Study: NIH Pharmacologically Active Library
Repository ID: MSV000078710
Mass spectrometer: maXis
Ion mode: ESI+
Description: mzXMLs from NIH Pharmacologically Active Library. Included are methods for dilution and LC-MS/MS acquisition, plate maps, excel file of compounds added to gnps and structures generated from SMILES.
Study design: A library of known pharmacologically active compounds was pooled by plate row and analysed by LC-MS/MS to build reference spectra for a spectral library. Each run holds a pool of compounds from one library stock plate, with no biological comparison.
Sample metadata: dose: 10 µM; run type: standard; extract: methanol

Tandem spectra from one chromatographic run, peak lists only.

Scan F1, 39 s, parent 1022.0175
strong (>30%): 100.999 808.703 943.991
medium (5-30%): 692.780 712.671 778.660 842.952 942.569 945.511 946.033

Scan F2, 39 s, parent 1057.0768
strong (>30%): 136.073 677.950 687.718 800.663 847.593 911.932 916.970 943.956 943.996 944.017

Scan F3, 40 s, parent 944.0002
strong (>30%): 534.786 638.743 943.996
medium (5-30%): 585.690 677.956 708.840 737.372 769.970 868.271 899.777

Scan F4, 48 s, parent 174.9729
strong (>30%): 106.990 118.997 138.955 174.972
medium (5-30%): 104.910 156.963

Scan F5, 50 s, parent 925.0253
strong (>30%): 922.008
medium (5-30%): 453.946 565.950 677.977 789.996 790.985 923.014
weak (<5%): 247.921 321.929 433.930

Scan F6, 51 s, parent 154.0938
strong (>30%): 106.963
medium (5-30%): 100.992

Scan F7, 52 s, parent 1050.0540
strong (>30%): 129.053 202.064 253.890 566.808 780.766
medium (5-30%): 528.823 798.552 881.973 945.009 1046.042

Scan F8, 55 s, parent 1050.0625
strong (>30%): 129.052 136.063 431.488 539.528 630.635 699.644 796.995 943.974 944.012 1005.948

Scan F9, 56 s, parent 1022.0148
strong (>30%): 103.059 343.424 943.977
medium (5-30%): 438.828 636.662 657.971 730.039 928.609 944.984 949.431

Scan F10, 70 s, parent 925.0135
strong (>30%): 922.009 923.016
medium (5-30%): 247.933 321.932 453.949 565.973 677.981 789.991
weak (<5%): 299.924 922.451

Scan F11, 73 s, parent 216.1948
strong (>30%): 102.995 116.101 118.947 133.910 136.068 151.000 156.957
medium (5-30%): 48.948

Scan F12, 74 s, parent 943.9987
strong (>30%): 107.968 386.987 395.475 531.789 661.801 684.678 786.589 943.997
medium (5-30%): 357.207 537.399

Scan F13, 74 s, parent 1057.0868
strong (>30%): 87.106 136.074 520.762 744.724 944.001 944.998
medium (5-30%): 226.952 548.110 680.747 995.974

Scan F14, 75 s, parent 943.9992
strong (>30%): 291.856 377.879 943.995
medium (5-30%): 357.267 407.821 478.801 535.126 591.979 661.120 677.634

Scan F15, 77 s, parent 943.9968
strong (>30%): 480.497 660.762 943.988
medium (5-30%): 194.939 442.489 451.460 493.768 494.804 635.869 714.894

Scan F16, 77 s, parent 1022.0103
strong (>30%): 655.701 785.384 860.751 943.979 945.000
medium (5-30%): 500.060 789.970 856.436 945.970 984.881

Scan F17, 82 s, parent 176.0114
strong (>30%): 106.990 118.914 122.948 128.964 138.949 139.954 156.963 157.974 158.966

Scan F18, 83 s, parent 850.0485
strong (>30%): 808.003
medium (5-30%): 245.942 483.819 553.988 554.161 620.703 635.949 655.976 695.982 809.002

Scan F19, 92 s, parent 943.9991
strong (>30%): 943.994
medium (5-30%): 158.966 301.350 312.892 350.892 363.209 653.648 660.756 690.780 776.106

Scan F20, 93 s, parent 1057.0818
strong (>30%): 70.979 136.070 690.801 697.786 943.993 944.998 946.318 1021.938
medium (5-30%): 338.843 775.591

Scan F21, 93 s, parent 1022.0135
strong (>30%): 679.718 706.991 787.526 789.958 944.001 944.974
medium (5-30%): 563.123 668.757 749.713 1016.321

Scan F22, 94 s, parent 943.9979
strong (>30%): 943.992
medium (5-30%): 175.029 309.868 340.108 482.970 549.779 565.989 784.714 902.095 921.991

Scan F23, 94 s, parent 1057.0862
strong (>30%): 136.072 943.993 944.992
medium (5-30%): 267.056 276.884 352.883 505.786 777.144 945.969 997.859

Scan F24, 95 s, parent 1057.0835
strong (>30%): 136.070 943.983
medium (5-30%): 139.040 141.046 215.113 372.036 425.440 943.895 944.982 1039.935

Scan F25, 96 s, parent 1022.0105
strong (>30%): 101.010 710.733 943.984
medium (5-30%): 429.910 503.872 647.055 714.266 788.381 854.881 945.957

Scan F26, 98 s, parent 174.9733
strong (>30%): 120.954 138.955 156.960 159.091
medium (5-30%): 103.053
weak (<5%): 121.138

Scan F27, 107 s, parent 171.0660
strong (>30%): 109.939 116.928 125.975 127.049 129.849 134.944

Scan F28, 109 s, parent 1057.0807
strong (>30%): 136.071 943.998
medium (5-30%): 132.147 137.073 738.578 822.945 847.112 943.805 943.902 944.948

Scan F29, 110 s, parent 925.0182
strong (>30%): 922.012 923.016
medium (5-30%): 677.984 789.991
weak (<5%): 247.933 342.917 453.957 565.969 566.956 678.970

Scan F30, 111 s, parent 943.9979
strong (>30%): 548.777 943.997
medium (5-30%): 107.966 158.959 550.821 657.767 745.474 783.043 825.784 830.762

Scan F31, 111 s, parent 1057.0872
strong (>30%): 136.071 637.748 788.857 817.369 890.060 943.997 945.019 946.043
medium (5-30%): 61.962 135.004

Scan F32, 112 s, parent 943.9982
strong (>30%): 527.684 590.135 705.759 943.984
medium (5-30%): 133.984 347.976 370.112 535.794 612.695 902.018

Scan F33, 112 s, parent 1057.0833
strong (>30%): 136.072 603.815 865.458 942.758 944.001 944.988 946.074
medium (5-30%): 90.037 496.936 941.647

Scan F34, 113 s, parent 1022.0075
strong (>30%): 107.964 117.953 566.955 784.653 922.004 944.004
medium (5-30%): 301.199 789.651 845.548 945.007

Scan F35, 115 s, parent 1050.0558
strong (>30%): 128.068 129.049 507.265 622.668 655.777 723.707 751.110 871.923 908.563 1006.034

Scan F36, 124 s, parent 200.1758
strong (>30%): 96.939 120.950 132.966 138.944 156.963 158.954 168.927 174.990
medium (5-30%): 116.934

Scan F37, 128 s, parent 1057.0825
strong (>30%): 73.946 136.073 138.163 603.605 845.942 891.634 943.985 943.994 945.006
medium (5-30%): 733.706

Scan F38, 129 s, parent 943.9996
strong (>30%): 943.991
medium (5-30%): 429.856 433.475 489.479 496.820 508.009 509.985 727.547 748.581 748.750

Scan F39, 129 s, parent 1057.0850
strong (>30%): 611.740 690.033 943.993 944.961
medium (5-30%): 106.998 120.983 136.072 536.292 657.961 772.397

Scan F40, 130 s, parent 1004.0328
strong (>30%): 132.991 259.041 534.703 718.699 816.363 901.970 908.132 923.062 944.020 944.959

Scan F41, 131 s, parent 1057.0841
strong (>30%): 136.071 943.985
medium (5-30%): 115.086 234.867 253.960 279.896 420.789 565.946 943.865 945.947

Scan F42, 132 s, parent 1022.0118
strong (>30%): 161.018 336.061 337.196 504.981 626.692 735.411 853.979 925.912 943.981 944.033

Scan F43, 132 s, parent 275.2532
strong (>30%): 134.937 140.103 164.926 180.927 184.911 185.889 204.892 211.856 238.954
medium (5-30%): 205.862

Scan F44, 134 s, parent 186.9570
strong (>30%): 98.960 150.014 176.976
medium (5-30%): 100.998

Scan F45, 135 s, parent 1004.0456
strong (>30%): 132.988 133.980 618.765 843.576 892.960 943.987
medium (5-30%): 797.630 798.609 883.404 925.028

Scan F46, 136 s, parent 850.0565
strong (>30%): 336.367 419.280 431.947 543.943 656.996 695.056 807.504 807.998 808.048 846.776

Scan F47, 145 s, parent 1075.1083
strong (>30%): 150.128 154.048 154.087 156.101 157.085 514.120 519.659 640.702 767.619 852.090

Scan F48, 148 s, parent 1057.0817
strong (>30%): 136.071 943.988
medium (5-30%): 107.966 263.077 733.707 746.295 746.926 828.309 944.862 944.990

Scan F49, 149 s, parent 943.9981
strong (>30%): 132.988 341.192 483.933 512.997 558.857 564.906 666.788 679.709 702.496 943.985

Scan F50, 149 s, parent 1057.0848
strong (>30%): 136.074 943.987
medium (5-30%): 80.911 137.082 236.080 446.316 781.134 795.496 871.648 944.998

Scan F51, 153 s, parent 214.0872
strong (>30%): 136.070 158.989 170.023
medium (5-30%): 104.961 156.982 172.890

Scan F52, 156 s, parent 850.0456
strong (>30%): 807.995
medium (5-30%): 90.973 212.909 265.060 435.819 544.988 546.266 590.111 675.990 809.038

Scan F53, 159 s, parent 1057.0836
strong (>30%): 136.071 944.001 944.994
medium (5-30%): 319.927 698.124 735.180 833.634 867.322 896.777 944.945

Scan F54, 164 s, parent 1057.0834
strong (>30%): 136.070 943.995
medium (5-30%): 107.966 132.108 630.095 694.689 758.909 869.005 889.051 944.100

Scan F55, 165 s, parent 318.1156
strong (>30%): 116.107 118.063 196.069 198.117 260.059 262.045 270.188 273.061 316.124 316.264

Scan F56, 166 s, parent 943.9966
strong (>30%): 185.011 284.715 285.983 363.141 451.984 608.701 735.714 774.616 849.309 944.002

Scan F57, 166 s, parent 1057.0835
strong (>30%): 136.071 943.998
medium (5-30%): 125.149 137.076 212.976 736.870 776.867 864.598 865.699 941.250

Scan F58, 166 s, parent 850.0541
strong (>30%): 451.968 493.441 548.795 561.773 573.701 576.760 617.751 636.713 808.001 808.958

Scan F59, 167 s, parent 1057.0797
strong (>30%): 136.071 943.984 945.019
medium (5-30%): 61.946 140.070 663.707 695.061 832.634 940.255 946.004

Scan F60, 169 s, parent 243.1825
strong (>30%): 102.092 123.115 145.047 202.105
medium (5-30%): 65.942 99.045 101.026 132.832 148.994 203.885

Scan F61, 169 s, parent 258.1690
strong (>30%): 115.942 122.093 167.083 168.095 170.101 198.919 216.939 230.184 235.960 237.019

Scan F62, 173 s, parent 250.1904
strong (>30%): 82.061 102.101 109.852 115.959 116.104 123.115 145.047 161.089 202.110 209.096

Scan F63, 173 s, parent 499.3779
strong (>30%): 116.105 142.122 184.173 185.171 198.187 199.194 202.101 400.287 407.138 499.372

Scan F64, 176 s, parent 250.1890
strong (>30%): 102.090 116.105 117.111 123.115 142.122 161.954
medium (5-30%): 103.099 108.096 128.109 130.999

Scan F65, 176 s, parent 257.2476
strong (>30%): 102.088 123.116 145.046 146.066 167.085
medium (5-30%): 108.082 152.057 202.109 218.934 253.152

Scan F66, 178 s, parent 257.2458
strong (>30%): 102.090 123.115 202.107
medium (5-30%): 115.065 128.113 143.094 145.048 168.085 194.980 228.128

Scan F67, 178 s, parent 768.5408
strong (>30%): 102.090 123.115 768.531
medium (5-30%): 107.968 184.170 257.988 265.138 284.195 385.267 425.427

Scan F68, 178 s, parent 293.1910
strong (>30%): 102.091 123.115 145.049 202.106
medium (5-30%): 99.044 100.074 103.092 110.088 128.106 154.135

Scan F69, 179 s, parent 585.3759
strong (>30%): 102.091 123.109 202.109 228.132 340.843 386.279 451.997 467.342 505.795 585.375

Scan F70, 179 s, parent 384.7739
strong (>30%): 102.088 123.115 193.131 202.104 241.134 275.141 284.176 285.189 302.202 324.214

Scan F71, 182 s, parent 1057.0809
strong (>30%): 136.070 209.107 749.790 767.696 834.639 863.322 944.002
medium (5-30%): 552.770 638.225 639.649

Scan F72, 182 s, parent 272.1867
strong (>30%): 115.033 123.123 128.948 158.114 161.977
medium (5-30%): 95.085 100.045 101.026 185.090 200.108

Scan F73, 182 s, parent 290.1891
strong (>30%): 77.893 122.111 123.117 145.049 202.110
medium (5-30%): 66.080 101.022 102.094 118.945 156.101

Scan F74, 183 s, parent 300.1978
strong (>30%): 115.039 116.105 123.117 126.054 143.099 145.049 159.063 202.108 216.123 245.147

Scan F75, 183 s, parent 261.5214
strong (>30%): 65.031 102.086 116.105 117.113 123.115 145.048 148.055 155.001 202.109 251.982

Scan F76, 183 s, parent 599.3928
strong (>30%): 83.018 116.104 117.113 123.114 159.065 184.175 202.106 203.115 216.120
medium (5-30%): 102.094

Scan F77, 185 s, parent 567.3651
strong (>30%): 102.090 172.041 202.107 232.940 234.044 258.891 270.859 423.263 455.202 473.118

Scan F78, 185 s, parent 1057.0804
strong (>30%): 71.926 136.071 427.833 828.750 829.174 943.997 944.982 945.026
medium (5-30%): 136.095 698.760

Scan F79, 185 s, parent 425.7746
strong (>30%): 123.118 143.092 166.157 202.104 228.128 245.151 284.183
medium (5-30%): 145.045 149.086 259.747

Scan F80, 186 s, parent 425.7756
strong (>30%): 123.117 143.090 184.131 198.159 202.107 203.114 249.048 257.094 284.685 285.183

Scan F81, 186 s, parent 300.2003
strong (>30%): 99.044 101.026 102.091 123.115 145.047 159.065 202.105 216.120
medium (5-30%): 176.090 184.173

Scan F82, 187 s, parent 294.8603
strong (>30%): 115.039 118.080 123.114 124.118 143.092 145.050 146.054 202.106 216.120 227.133

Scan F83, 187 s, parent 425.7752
strong (>30%): 143.084 145.046 202.102 285.179
medium (5-30%): 93.035 184.130 245.150 250.886 325.254 331.204

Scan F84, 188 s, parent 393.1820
strong (>30%): 164.113 165.122 179.039 189.018 242.183 246.061 248.065 249.067 256.058 327.220

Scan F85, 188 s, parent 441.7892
strong (>30%): 123.114 159.066 184.164 202.106 211.075 216.122 322.932 340.858 359.253 371.887

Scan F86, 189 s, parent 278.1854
strong (>30%): 123.043 137.058 208.096
medium (5-30%): 100.110 109.063 145.047 148.076 149.048 162.090 175.056

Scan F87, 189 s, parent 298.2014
strong (>30%): 102.090 117.057 121.097 124.117 159.064 167.077 184.084 194.095 195.099 205.052

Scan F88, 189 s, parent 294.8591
strong (>30%): 102.090 202.106 203.112 216.122
medium (5-30%): 95.089 123.115 143.106 145.046 195.101 242.143

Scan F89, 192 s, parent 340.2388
strong (>30%): 194.096 195.100
medium (5-30%): 145.046 196.105 221.108 228.950 230.927 239.119 240.118 284.178

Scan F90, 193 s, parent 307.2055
strong (>30%): 116.106 123.116 145.047 202.105
medium (5-30%): 115.018 115.042 142.121 159.063 216.120 251.918

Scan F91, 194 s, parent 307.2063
strong (>30%): 102.090 115.039 116.105 123.115 145.048 200.145 202.108 228.125
medium (5-30%): 99.042 216.119

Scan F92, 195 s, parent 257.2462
strong (>30%): 152.061 165.067 167.083
medium (5-30%): 121.145 126.048 151.054 153.064 166.074 167.105 168.085

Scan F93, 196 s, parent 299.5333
strong (>30%): 95.085 99.047 116.106 143.096 145.045 147.018 159.063 202.105 203.107 216.123

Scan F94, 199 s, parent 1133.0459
strong (>30%): 211.130 212.038 922.016 927.791 944.004
medium (5-30%): 637.838 761.680 774.340 835.370 900.023

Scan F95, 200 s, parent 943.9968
strong (>30%): 104.998 241.063 506.136 562.170 595.127 709.079 803.731 943.997
medium (5-30%): 352.909 694.165

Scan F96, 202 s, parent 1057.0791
strong (>30%): 88.955 132.982 136.072 196.085 256.992 528.874 672.639 852.683 943.998 995.974

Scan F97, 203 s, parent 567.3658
strong (>30%): 92.891 166.154 227.135 285.173 304.208 485.282 486.290 567.368
medium (5-30%): 149.011 284.180

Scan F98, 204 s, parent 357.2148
strong (>30%): 99.044 123.114 126.052 143.090 145.050 159.061 165.117 202.108 216.125 242.141

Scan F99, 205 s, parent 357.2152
strong (>30%): 123.115 143.090 159.066 202.106 216.122
medium (5-30%): 115.052 144.079 145.049 145.084 156.101

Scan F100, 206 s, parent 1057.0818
strong (>30%): 107.973 136.074 250.880 309.130 488.919 739.860 840.746 931.711 943.992 1021.945
